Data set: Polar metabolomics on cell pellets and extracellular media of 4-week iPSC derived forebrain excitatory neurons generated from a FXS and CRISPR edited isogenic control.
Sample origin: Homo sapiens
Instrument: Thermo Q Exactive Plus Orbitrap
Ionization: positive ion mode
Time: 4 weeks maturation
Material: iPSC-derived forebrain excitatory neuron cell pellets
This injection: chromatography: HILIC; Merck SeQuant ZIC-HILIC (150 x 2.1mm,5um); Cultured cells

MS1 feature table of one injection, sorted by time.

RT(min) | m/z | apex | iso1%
8.08 | 167.093 | 1.6e5 | -
8.10 | 157.074 | 9.9e5 | -
8.10 | 138.103 | 6.7e5 | -
8.10 | 173.092 | 5.7e5 | -
8.10 | 85.029 | 5.0e5 | -
8.10 | 333.063 | 3.2e5 | -
8.10 | 107.061 | 3.2e5 | -
8.10 | 157.097 | 2.4e5 | -
8.10 | 105.045 | 1.6e5 | -
8.12 | 95.061 | 1.2e6 | -
8.12 | 381.079 | 5.6e5 | -
8.12 | 156.066 | 3.8e5 | -
8.12 | 368.185 | 3.6e5 | -
8.12 | 189.123 | 2.8e5 | -
8.12 | 209.033 | 2.3e5 | -
8.12 | 156.139 | 1.4e5 | -
8.15 | 151.048 | 1.0e6 | -
8.15 | 250.051 | 6.7e5 | -
8.15 | 154.087 | 4.2e5 | -
8.15 | 267.174 | 3.3e5 | -
8.15 | 576.193 | 3.3e5 | -
8.15 | 129.102 | 3.1e5 | -
8.15 | 82.066 | 2.5e5 | -
8.15 | 118.123 | 2.2e5 | -
8.15 | 116.073 | 2.1e5 | -
8.15 | 360.150 | 1.9e5 | -
8.15 | 315.128 | 1.4e5 | -
8.15 | 116.127 | 1.4e5 | -
8.15 | 260.072 | 1.2e5 | -
8.17 | 156.084 | 6.1e5 | -
8.17 | 185.032 | 5.3e5 | -
8.17 | 686.097 | 4.8e5 | -
8.17 | 112.040 | 3.4e5 | -
8.17 | 126.055 | 2.7e5 | -
8.17 | 358.164 | 2.3e5 | -
8.17 | 172.116 | 2.3e5 | -
8.17 | 244.098 | 2.2e5 | -
8.17 | 272.172 | 2.2e5 | -
8.17 | 224.112 | 1.9e5 | -
8.17 | 200.184 | 1.7e5 | -
8.17 | 156.057 | 1.2e5 | -
8.19 | 158.096 | 3.6e5 | -
8.19 | 147.096 | 3.1e5 | -
8.19 | 130.061 | 3.1e5 | -
8.19 | 130.036 | 3.0e5 | -
8.19 | 142.086 | 2.7e5 | -
8.19 | 277.199 | 2.4e5 | -
8.19 | 352.124 | 2.1e5 | -
8.19 | 147.113 | 2.0e5 | -
8.19 | 377.184 | 1.9e5 | -
8.19 | 82.053 | 1.6e5 | -
8.19 | 155.082 | 1.4e5 | -
8.19 | 141.066 | 1.2e5 | -
8.22 | 96.045 | 2.3e5 | -
8.22 | 300.645 | 2.2e5 | -
8.22 | 227.175 | 1.9e5 | -
8.22 | 99.092 | 1.3e5 | -
8.24 | 548.171 | 6.8e5 | -
8.24 | 441.176 | 3.1e5 | -
8.24 | 194.118 | 3.0e5 | -
8.24 | 346.047 | 2.9e5 | -
8.24 | 131.086 | 2.8e5 | -
8.24 | 210.196 | 2.6e5 | -
8.24 | 163.133 | 1.3e5 | -
8.24 | 151.086 | 1.3e5 | -
8.24 | 114.128 | 1.2e5 | -
8.24 | 409.230 | 1.2e5 | -
8.26 | 178.123 | 1.0e6 | -
8.26 | 118.061 | 9.7e5 | -
8.26 | 201.160 | 3.6e5 | -
8.26 | 315.143 | 3.5e5 | -
8.26 | 116.107 | 2.4e5 | -
8.26 | 331.077 | 1.5e5 | -
8.26 | 847.181 | 1.5e5 | -
8.26 | 109.101 | 1.2e5 | -
8.29 | 261.145 | 3.7e5 | -
8.29 | 116.144 | 2.8e5 | -
8.29 | 183.991 | 2.7e5 | -
8.29 | 372.319 | 2.1e5 | -
8.31 | 190.071 | 1.0e6 | -
8.31 | 184.052 | 3.7e5 | -
8.31 | 172.061 | 3.0e5 | -
8.31 | 284.033 | 2.9e5 | -
8.31 | 246.181 | 1.9e5 | -
8.34 | 142.123 | 5.6e5 | -
8.34 | 115.088 | 3.7e5 | -
8.34 | 473.120 | 3.6e5 | -
8.34 | 89.108 | 3.2e5 | -
8.34 | 153.077 | 2.8e5 | -
8.34 | 395.119 | 1.5e5 | -
8.36 | 513.139 | 1.1e6 | 22
8.36 | 104.075 | 3.8e5 | -
8.36 | 88.022 | 1.7e5 | -
8.36 | 91.055 | 1.7e5 | -
8.36 | 129.139 | 1.2e5 | -
8.38 | 102.128 | 8.1e5 | -
8.38 | 80.050 | 7.5e5 | -
8.38 | 184.181 | 3.9e5 | -
8.38 | 325.179 | 3.1e5 | -
8.38 | 182.165 | 1.9e5 | -
8.41 | 187.126 | 3.8e5 | -
8.41 | 84.081 | 3.2e5 | -
8.41 | 168.077 | 3.0e5 | -
8.41 | 79.042 | 2.9e5 | -
8.41 | 361.183 | 2.4e5 | -
8.43 | 105.068 | 4.0e5 | -
8.43 | 491.157 | 3.9e5 | -
8.43 | 339.170 | 3.8e5 | -
8.43 | 179.049 | 3.7e5 | -
8.45 | 184.093 | 7.6e5 | -
8.45 | 194.085 | 3.0e5 | -
8.45 | 390.125 | 1.9e5 | -
8.45 | 143.154 | 1.9e5 | -
8.48 | 329.149 | 1.2e6 | -
8.48 | 98.985 | 1.2e6 | -
8.48 | 264.054 | 2.6e5 | -
8.48 | 696.204 | 2.5e5 | -
8.48 | 73.085 | 2.4e5 | -
8.50 | 184.156 | 9.7e5 | -
8.50 | 158.045 | 6.4e5 | -
8.50 | 73.040 | 3.2e5 | -
8.50 | 117.066 | 2.9e5 | -
8.52 | 405.182 | 8.5e5 | -
8.52 | 100.051 | 7.1e5 | -
8.52 | 184.045 | 7.0e5 | -
8.52 | 72.056 | 3.5e5 | -
8.52 | 443.092 | 2.4e5 | -
8.55 | 421.111 | 9.3e5 | -
8.55 | 149.058 | 5.5e5 | -
8.55 | 184.119 | 3.5e5 | -
8.55 | 131.034 | 3.3e5 | -
8.57 | 306.130 | 1.2e6 | -
8.57 | 198.053 | 9.4e5 | -
8.57 | 238.045 | 7.5e5 | -
8.57 | 302.131 | 6.1e5 | -
8.57 | 159.077 | 5.0e5 | -
8.57 | 153.077 | 4.9e5 | -
8.57 | 263.049 | 4.3e5 | -
8.57 | 172.133 | 2.3e5 | -
8.57 | 396.164 | 2.2e5 | -
8.59 | 381.103 | 7.7e5 | -
8.59 | 378.124 | 6.9e5 | -
8.59 | 71.073 | 2.5e5 | -
8.59 | 405.095 | 2.2e5 | -
8.62 | 207.059 | 4.0e5 | -
8.62 | 163.098 | 3.2e5 | -
8.62 | 265.080 | 2.1e5 | -
8.64 | 117.074 | 4.0e5 | -
8.64 | 138.066 | 2.2e5 | -
8.67 | 572.187 | 5.6e5 | -
8.67 | 92.037 | 3.9e5 | -
8.67 | 592.161 | 2.7e5 | -
8.69 | 367.163 | 8.8e5 | -
8.69 | 176.103 | 5.6e5 | -
8.69 | 80.973 | 2.5e5 | -
8.69 | 91.784 | 2.3e5 | -
8.71 | 582.210 | 3.9e5 | -
8.74 | 88.113 | 5.1e5 | -
8.74 | 578.227 | 2.5e5 | -
8.74 | 154.098 | 2.2e5 | -
8.76 | 184.048 | 8.1e5 | -
8.76 | 600.157 | 3.7e5 | -
8.78 | 417.091 | 6.8e5 | -
8.78 | 284.033 | 2.6e5 | -
8.78 | 449.088 | 1.7e5 | -
8.78 | 127.050 | 1.2e5 | -
8.81 | 367.066 | 1.6e5 | -
8.81 | 119.090 | 1.5e5 | -
8.83 | 96.081 | 6.7e5 | -
8.83 | 336.140 | 2.3e5 | -
8.83 | 439.073 | 2.0e5 | -
8.83 | 170.129 | 7.8e4 | -
8.85 | 111.056 | 8.7e5 | -
8.85 | 87.092 | 7.5e5 | -
8.85 | 455.076 | 2.3e5 | -
8.85 | 89.108 | 1.6e5 | -
8.85 | 97.992 | 1.5e5 | -
8.85 | 153.102 | 1.3e5 | -
8.85 | 286.021 | 1.0e5 | -
8.85 | 228.037 | 1.0e5 | -
8.85 | 84.064 | 1.0e5 | -
8.85 | 173.092 | 6.9e4 | -
8.88 | 606.145 | 2.0e5 | -
8.88 | 87.056 | 1.7e5 | -
8.88 | 153.077 | 1.2e5 | -
8.88 | 150.103 | 1.0e5 | -
8.90 | 184.067 | 9.6e5 | -
8.90 | 315.143 | 2.9e5 | -
8.90 | 340.028 | 1.9e5 | -
8.90 | 182.093 | 1.6e5 | -
8.90 | 271.104 | 1.3e5 | -
8.90 | 198.124 | 1.0e5 | -
8.90 | 144.077 | 8.6e4 | -
8.90 | 505.027 | 6.8e4 | -
8.93 | 428.037 | 5.3e5 | -
8.93 | 93.045 | 2.3e5 | -
8.93 | 158.081 | 2.0e5 | -
8.93 | 628.127 | 1.8e5 | -
8.93 | 209.033 | 1.4e5 | -
8.93 | 417.377 | 1.0e5 | -
8.93 | 431.073 | 9.2e4 | -
8.93 | 101.060 | 9.1e4 | -
8.93 | 130.123 | 8.5e4 | -
8.93 | 511.097 | 6.8e4 | -
8.93 | 208.170 | 6.6e4 | -
8.95 | 445.061 | 6.6e5 | -
8.95 | 237.996 | 3.2e5 | -
8.95 | 123.067 | 2.0e5 | -
8.95 | 428.178 | 1.7e5 | -
8.95 | 500.246 | 1.3e5 | -
8.95 | 115.089 | 1.2e5 | -
8.95 | 79.042 | 1.0e5 | -
8.95 | 678.078 | 9.7e4 | -
8.95 | 202.108 | 8.7e4 | -
8.95 | 181.108 | 8.3e4 | -
8.95 | 173.129 | 8.2e4 | -
8.95 | 228.196 | 7.9e4 | -
8.97 | 213.040 | 3.6e5 | -
8.97 | 234.077 | 2.0e5 | -
8.97 | 312.002 | 1.8e5 | -
8.97 | 276.119 | 1.5e5 | -
8.97 | 250.627 | 1.4e5 | -
8.97 | 377.185 | 1.3e5 | -
8.97 | 257.153 | 1.2e5 | -
8.97 | 845.149 | 1.1e5 | -
8.97 | 405.009 | 1.1e5 | -
8.97 | 172.072 | 1.0e5 | -
8.97 | 81.018 | 1.0e5 | -
8.97 | 165.068 | 8.0e4 | -
8.97 | 127.123 | 7.7e4 | -
8.97 | 122.996 | 6.2e4 | -
8.97 | 290.269 | 5.4e4 | -
8.97 | 156.066 | 4.9e4 | -
9.00 | 227.223 | 1.2e6 | 13
9.00 | 634.115 | 3.8e5 | -
9.00 | 112.051 | 3.6e5 | -
9.00 | 194.085 | 3.1e5 | 22
9.00 | 343.165 | 2.7e5 | -
9.00 | 194.033 | 2.5e5 | -
9.00 | 656.098 | 2.5e5 | -
9.00 | 115.064 | 2.0e5 | -
9.00 | 195.017 | 1.9e5 | -
9.00 | 483.046 | 1.9e5 | -
9.00 | 205.082 | 1.8e5 | -
9.00 | 325.102 | 1.6e5 | -
9.00 | 156.070 | 1.6e5 | -
9.00 | 275.039 | 1.4e5 | -
9.00 | 353.185 | 1.4e5 | -
9.00 | 175.098 | 1.3e5 | -
9.00 | 270.148 | 1.2e5 | -
9.00 | 168.066 | 8.0e4 | -
9.00 | 113.110 | 5.9e4 | -
9.00 | 172.113 | 4.3e4 | -
9.02 | 74.061 | 1.1e6 | -
9.02 | 216.015 | 9.1e5 | -
9.02 | 267.174 | 8.1e5 | 14
9.02 | 608.089 | 5.0e5 | 26
9.02 | 290.020 | 4.8e5 | -
9.02 | 204.087 | 4.2e5 | -
9.02 | 227.125 | 3.2e5 | -
9.02 | 136.048 | 2.7e5 | -
9.02 | 125.038 | 2.1e5 | -
9.02 | 498.219 | 2.1e5 | -
9.02 | 280.169 | 1.5e5 | -
9.02 | 244.098 | 8.0e4 | -
9.02 | 453.343 | 7.6e4 | -
9.02 | 174.113 | 6.0e4 | -
9.04 | 234.025 | 9.5e5 | -
9.04 | 245.113 | 6.3e5 | 17
9.04 | 138.055 | 2.8e5 | -
9.04 | 123.092 | 1.1e5 | -
9.04 | 325.154 | 1.0e5 | -
9.04 | 212.106 | 9.4e4 | -
9.04 | 325.092 | 9.4e4 | -
9.04 | 121.076 | 8.9e4 | -
9.04 | 413.029 | 7.8e4 | -
9.04 | 335.175 | 7.1e4 | -
9.07 | 100.113 | 1.0e6 | -
9.07 | 353.062 | 7.6e5 | -
9.07 | 157.074 | 3.0e5 | -
9.07 | 564.098 | 1.7e5 | -
9.07 | 249.999 | 1.5e5 | -
9.07 | 324.059 | 1.5e5 | -
9.07 | 191.066 | 1.3e5 | -
9.07 | 124.041 | 1.2e5 | -
9.07 | 128.954 | 1.0e5 | -
9.07 | 260.053 | 9.6e4 | -
9.09 | 83.061 | 1.1e6 | -
9.09 | 375.044 | 2.6e5 | -
9.09 | 365.105 | 1.7e5 | -
9.09 | 178.059 | 1.1e5 | -
9.09 | 397.026 | 9.7e4 | -
9.09 | 75.064 | 6.9e4 | -
9.09 | 128.144 | 6.8e4 | -
9.09 | 82.053 | 6.7e4 | -
9.09 | 216.123 | 6.4e4 | -
9.12 | 97.076 | 8.1e5 | -
9.12 | 262.103 | 1.5e5 | -
9.12 | 127.062 | 8.0e4 | -
9.12 | 176.092 | 8.0e4 | -
9.12 | 133.076 | 7.9e4 | -
9.12 | 172.170 | 7.5e4 | -
9.12 | 212.212 | 6.9e4 | -
9.14 | 87.092 | 8.4e5 | -
9.14 | 120.102 | 3.0e5 | -
9.14 | 185.990 | 2.6e5 | -
9.14 | 159.149 | 2.5e5 | -
9.14 | 428.276 | 1.7e5 | -
9.14 | 220.004 | 1.4e5 | -
9.14 | 164.093 | 9.6e4 | -
9.14 | 347.074 | 8.4e4 | -
9.14 | 165.102 | 6.4e4 | -
9.14 | 111.069 | 4.8e4 | -
9.16 | 284.197 | 2.2e5 | -
9.16 | 339.264 | 1.5e5 | -
9.16 | 321.952 | 1.4e5 | -
9.16 | 292.142 | 1.1e5 | -
9.16 | 283.967 | 1.0e5 | -
9.16 | 186.113 | 6.5e4 | -
9.16 | 436.342 | 5.6e4 | -
9.16 | 299.121 | 4.5e4 | -
9.19 | 164.008 | 8.3e5 | -
9.19 | 96.081 | 7.2e5 | -
9.19 | 231.098 | 6.4e5 | 11
9.19 | 323.108 | 2.9e5 | -
9.19 | 299.970 | 2.5e5 | -
9.19 | 388.181 | 1.3e5 | -
9.19 | 327.009 | 1.3e5 | -
9.19 | 444.960 | 8.3e4 | -
9.19 | 400.976 | 6.5e4 | -
9.19 | 187.098 | 4.6e4 | -
9.21 | 401.918 | 1.6e5 | -
9.21 | 446.046 | 8.3e4 | -
9.21 | 198.128 | 6.5e4 | -
9.21 | 111.044 | 5.3e4 | -
9.21 | 313.176 | 5.2e4 | -
9.21 | 195.138 | 4.9e4 | -
9.24 | 277.139 | 1.2e6 | 12
9.24 | 305.027 | 3.4e5 | -
9.24 | 422.978 | 2.0e5 | -
9.24 | 424.064 | 1.4e5 | -
9.24 | 120.966 | 1.4e5 | -
9.24 | 249.045 | 1.1e5 | -
9.24 | 343.012 | 1.0e5 | -
9.24 | 213.123 | 9.5e4 | -
9.24 | 178.098 | 9.4e4 | -
9.24 | 99.067 | 8.7e4 | -
9.24 | 259.129 | 8.2e4 | -
9.24 | 466.021 | 6.6e4 | -
9.24 | 206.190 | 6.4e4 | -
9.24 | 88.096 | 6.1e4 | -
9.24 | 168.102 | 6.1e4 | -
9.24 | 205.108 | 5.5e4 | -
9.24 | 324.217 | 5.1e4 | -
9.26 | 90.092 | 1.1e6 | -
9.26 | 292.114 | 1.6e5 | -
9.26 | 235.092 | 1.4e5 | -
9.26 | 134.071 | 1.4e5 | -
9.26 | 293.098 | 1.0e5 | -
9.26 | 567.968 | 7.3e4 | -
9.26 | 183.113 | 6.7e4 | -
9.26 | 125.091 | 6.3e4 | -
9.26 | 184.133 | 6.2e4 | -
9.26 | 161.993 | 5.2e4 | -
9.26 | 133.101 | 5.0e4 | -
9.26 | 182.118 | 5.0e4 | -
9.26 | 150.113 | 4.6e4 | -
9.26 | 139.061 | 4.3e4 | -
9.28 | 379.936 | 4.2e5 | -
9.28 | 205.035 | 1.7e5 | -
9.28 | 545.987 | 1.4e5 | -
9.28 | 85.040 | 7.7e4 | -
9.28 | 457.926 | 7.6e4 | -
9.28 | 187.071 | 7.1e4 | -
9.28 | 248.076 | 6.9e4 | -
9.28 | 483.183 | 6.3e4 | -
9.28 | 469.105 | 6.2e4 | -
9.28 | 166.123 | 5.6e4 | -
9.31 | 502.945 | 4.0e5 | -
9.31 | 102.067 | 1.5e5 | -
9.31 | 214.107 | 7.9e4 | -
9.31 | 212.165 | 5.0e4 | -
9.31 | 244.033 | 4.4e4 | -
9.31 | 170.129 | 3.8e4 | -
9.33 | 524.927 | 1.4e5 | -
9.33 | 191.093 | 6.4e4 | -
9.33 | 286.310 | 6.0e4 | -
9.33 | 259.957 | 5.7e4 | -
9.33 | 108.045 | 5.1e4 | -
9.33 | 309.227 | 5.0e4 | -
9.33 | 113.046 | 4.8e4 | -
9.33 | 170.081 | 4.5e4 | -
9.35 | 459.903 | 7.8e5 | 9
9.35 | 481.885 | 2.4e5 | -
9.35 | 300.984 | 1.5e5 | -
9.35 | 519.870 | 1.1e5 | -
9.35 | 163.087 | 5.3e4 | -
9.35 | 280.162 | 4.6e4 | -
9.35 | 194.154 | 3.5e4 | -
9.38 | 276.196 | 1.1e6 | -
